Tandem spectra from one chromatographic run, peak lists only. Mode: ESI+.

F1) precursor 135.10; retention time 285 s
BIG PEAKS, 30-100%: [107.0858]
MID-SIZE PEAKS, 5-30%: [107.0494]

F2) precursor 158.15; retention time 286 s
BIG PEAKS, 30-100%: [106.9922,125.0025,158.1538]
MID-SIZE PEAKS, 5-30%: [102.0917]
SMALL PEAKS, 0-5%: [111.9687,129.9793,139.9830]

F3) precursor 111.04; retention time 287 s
BIG PEAKS, 30-100%: [106.0154]

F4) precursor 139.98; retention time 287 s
BIG PEAKS, 30-100%: [116.9661,139.9820]
MID-SIZE PEAKS, 5-30%: [111.9684]

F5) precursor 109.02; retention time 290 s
BIG PEAKS, 30-100%: [107.0858]

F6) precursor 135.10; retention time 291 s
BIG PEAKS, 30-100%: [107.0858]
MID-SIZE PEAKS, 5-30%: [105.0706,107.0498]

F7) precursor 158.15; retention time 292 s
BIG PEAKS, 30-100%: [125.0025,158.1537]
MID-SIZE PEAKS, 5-30%: [102.0915,106.9921]
SMALL PEAKS, 0-5%: [111.9688]

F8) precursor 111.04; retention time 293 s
BIG PEAKS, 30-100%: [111.0444,111.0808,111.0918]
MID-SIZE PEAKS, 5-30%: [111.0558]

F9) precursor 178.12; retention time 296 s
BIG PEAKS, 30-100%: [178.1224]
MID-SIZE PEAKS, 5-30%: [119.0494,172.9521]
SMALL PEAKS, 0-5%: [150.0269,154.9414,154.9685]

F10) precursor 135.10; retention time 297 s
BIG PEAKS, 30-100%: [107.0857]
MID-SIZE PEAKS, 5-30%: [105.0702,107.0492]

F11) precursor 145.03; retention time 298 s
BIG PEAKS, 30-100%: [121.9662,122.0193]
MID-SIZE PEAKS, 5-30%: [103.9559]
SMALL PEAKS, 0-5%: [104.0088]

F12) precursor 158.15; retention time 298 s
BIG PEAKS, 30-100%: [158.1538]
MID-SIZE PEAKS, 5-30%: [102.0917,106.9922,125.0025]
SMALL PEAKS, 0-5%: [111.9685,128.9501,132.0602]

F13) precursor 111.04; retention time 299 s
BIG PEAKS, 30-100%: [111.0443,111.0807,111.0921]
MID-SIZE PEAKS, 5-30%: [111.2617]

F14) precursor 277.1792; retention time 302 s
BIG PEAKS, 30-100%: [147.0439,165.0544]
MID-SIZE PEAKS, 5-30%: [203.1065,221.1167,235.1690,277.1788]
SMALL PEAKS, 0-5%: [259.1683]

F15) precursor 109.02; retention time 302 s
BIG PEAKS, 30-100%: [109.0650,109.0765,109.1014]

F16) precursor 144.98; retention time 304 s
BIG PEAKS, 30-100%: [121.9662,122.0193]
MID-SIZE PEAKS, 5-30%: [103.9559,104.0090]

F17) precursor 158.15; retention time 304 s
BIG PEAKS, 30-100%: [158.1538]
MID-SIZE PEAKS, 5-30%: [102.0917,106.9921,125.0026]
SMALL PEAKS, 0-5%: [111.9684,125.0778,144.8309]

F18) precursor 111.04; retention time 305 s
BIG PEAKS, 30-100%: [105.1912]

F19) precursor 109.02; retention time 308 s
BIG PEAKS, 30-100%: [107.0709]

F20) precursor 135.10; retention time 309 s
BIG PEAKS, 30-100%: [107.0858]
MID-SIZE PEAKS, 5-30%: [105.0702,107.0494]
SMALL PEAKS, 0-5%: [109.0651]

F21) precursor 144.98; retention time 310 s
BIG PEAKS, 30-100%: [121.9662,122.0193]
MID-SIZE PEAKS, 5-30%: [103.9559]
SMALL PEAKS, 0-5%: [104.0089]

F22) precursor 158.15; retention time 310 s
BIG PEAKS, 30-100%: [158.1538]
MID-SIZE PEAKS, 5-30%: [102.0916,106.9921,125.0026]
SMALL PEAKS, 0-5%: [111.9689,136.9522]

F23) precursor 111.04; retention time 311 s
BIG PEAKS, 30-100%: [102.9566]

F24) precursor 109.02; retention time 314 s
BIG PEAKS, 30-100%: [107.0861]

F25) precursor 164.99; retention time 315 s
BIG PEAKS, 30-100%: [141.9782]
MID-SIZE PEAKS, 5-30%: [116.9664,118.9630,139.9824]
SMALL PEAKS, 0-5%: [119.0856]

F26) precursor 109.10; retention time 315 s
BIG PEAKS, 30-100%: [109.0652,109.0764,109.1014]

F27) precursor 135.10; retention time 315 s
BIG PEAKS, 30-100%: [107.0857]
MID-SIZE PEAKS, 5-30%: [105.0698,107.0493]
SMALL PEAKS, 0-5%: [109.0652]

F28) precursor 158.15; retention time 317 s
BIG PEAKS, 30-100%: [158.1537]
MID-SIZE PEAKS, 5-30%: [102.0916,106.9923,125.0025]
SMALL PEAKS, 0-5%: [111.9687,130.9715]

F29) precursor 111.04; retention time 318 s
BIG PEAKS, 30-100%: [111.0438,111.0808,111.0920]
MID-SIZE PEAKS, 5-30%: [111.0557]

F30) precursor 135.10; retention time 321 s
BIG PEAKS, 30-100%: [107.0857]
MID-SIZE PEAKS, 5-30%: [105.0702,107.0493]

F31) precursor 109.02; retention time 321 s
BIG PEAKS, 30-100%: [109.0653,109.0765,109.1014]

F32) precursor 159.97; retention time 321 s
BIG PEAKS, 30-100%: [113.9638]
MID-SIZE PEAKS, 5-30%: [131.9742,141.9584]

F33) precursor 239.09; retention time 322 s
BIG PEAKS, 30-100%: [239.0887]
MID-SIZE PEAKS, 5-30%: [119.0859]
SMALL PEAKS, 0-5%: [103.0257,105.0336,109.1012]

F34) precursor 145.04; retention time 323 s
BIG PEAKS, 30-100%: [121.9662,122.0193]
MID-SIZE PEAKS, 5-30%: [103.9559]

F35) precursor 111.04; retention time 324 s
BIG PEAKS, 30-100%: [102.9564]

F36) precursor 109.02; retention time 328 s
BIG PEAKS, 30-100%: [107.0861]

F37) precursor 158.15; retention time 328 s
BIG PEAKS, 30-100%: [158.1538]
MID-SIZE PEAKS, 5-30%: [102.0917,106.9921,125.0024]
SMALL PEAKS, 0-5%: [111.9687,128.9513]

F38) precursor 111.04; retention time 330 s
BIG PEAKS, 30-100%: [100.8786,102.9566]

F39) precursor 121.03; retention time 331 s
BIG PEAKS, 30-100%: [121.0286]
MID-SIZE PEAKS, 5-30%: [105.0458]

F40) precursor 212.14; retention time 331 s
BIG PEAKS, 30-100%: [212.1432]
MID-SIZE PEAKS, 5-30%: [120.0809,150.0619,181.1011]
SMALL PEAKS, 0-5%: [116.1492]

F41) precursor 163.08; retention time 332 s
BIG PEAKS, 30-100%: [116.9664,139.9821]
MID-SIZE PEAKS, 5-30%: [105.0338]

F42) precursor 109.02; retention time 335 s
BIG PEAKS, 30-100%: [107.0491]

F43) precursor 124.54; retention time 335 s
BIG PEAKS, 30-100%: [100.5872,107.0607,117.0085]

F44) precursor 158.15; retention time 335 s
BIG PEAKS, 30-100%: [158.1537]
MID-SIZE PEAKS, 5-30%: [102.0916,106.9921,125.0024]
SMALL PEAKS, 0-5%: [111.9687,112.0629,146.0904]

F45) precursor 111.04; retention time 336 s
BIG PEAKS, 30-100%: [111.0443,111.0803,111.0922]

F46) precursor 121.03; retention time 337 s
BIG PEAKS, 30-100%: [121.0285]
MID-SIZE PEAKS, 5-30%: [111.0443]

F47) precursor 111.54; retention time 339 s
BIG PEAKS, 30-100%: [100.9566,106.0146]

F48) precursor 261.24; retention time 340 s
BIG PEAKS, 30-100%: [149.0230]
MID-SIZE PEAKS, 5-30%: [107.0705,132.0107,139.1726]

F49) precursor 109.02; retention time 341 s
BIG PEAKS, 30-100%: [109.0651,109.0763,109.1014]

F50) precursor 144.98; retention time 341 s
BIG PEAKS, 30-100%: [121.9663,122.0194]
MID-SIZE PEAKS, 5-30%: [103.9559]

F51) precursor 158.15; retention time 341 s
BIG PEAKS, 30-100%: [158.1538]
MID-SIZE PEAKS, 5-30%: [102.0917,106.9922,125.0025]

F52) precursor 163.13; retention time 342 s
BIG PEAKS, 30-100%: [139.9820]
MID-SIZE PEAKS, 5-30%: [105.0337,116.9663]
SMALL PEAKS, 0-5%: [145.0642]

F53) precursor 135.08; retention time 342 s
BIG PEAKS, 30-100%: [107.0858,135.0806]
MID-SIZE PEAKS, 5-30%: [105.0702,107.0494]

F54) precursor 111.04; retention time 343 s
BIG PEAKS, 30-100%: [106.0148]

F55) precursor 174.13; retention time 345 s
BIG PEAKS, 30-100%: [146.0962,174.1274]
MID-SIZE PEAKS, 5-30%: [118.0653,132.0807,134.0962]

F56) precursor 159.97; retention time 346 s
BIG PEAKS, 30-100%: [113.9639]
MID-SIZE PEAKS, 5-30%: [131.9741,141.9586]

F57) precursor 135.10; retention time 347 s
BIG PEAKS, 30-100%: [107.0857]
MID-SIZE PEAKS, 5-30%: [107.0495]
SMALL PEAKS, 0-5%: [105.0700,109.0655]

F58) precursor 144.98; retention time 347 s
BIG PEAKS, 30-100%: [121.9663,122.0193]
MID-SIZE PEAKS, 5-30%: [103.9559]

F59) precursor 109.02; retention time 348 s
BIG PEAKS, 30-100%: [109.0652,109.0762,109.1014]

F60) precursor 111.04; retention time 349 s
BIG PEAKS, 30-100%: [111.0443,111.0807,111.0918]
MID-SIZE PEAKS, 5-30%: [111.0559,111.0671]

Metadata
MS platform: qExactive
Run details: run type: blank; method: C18 reversed phase, positive mode, QExactive, data-dependent MS/MS
Title: Fermentation Festival Samples GNPS
Keywords: Fermentation
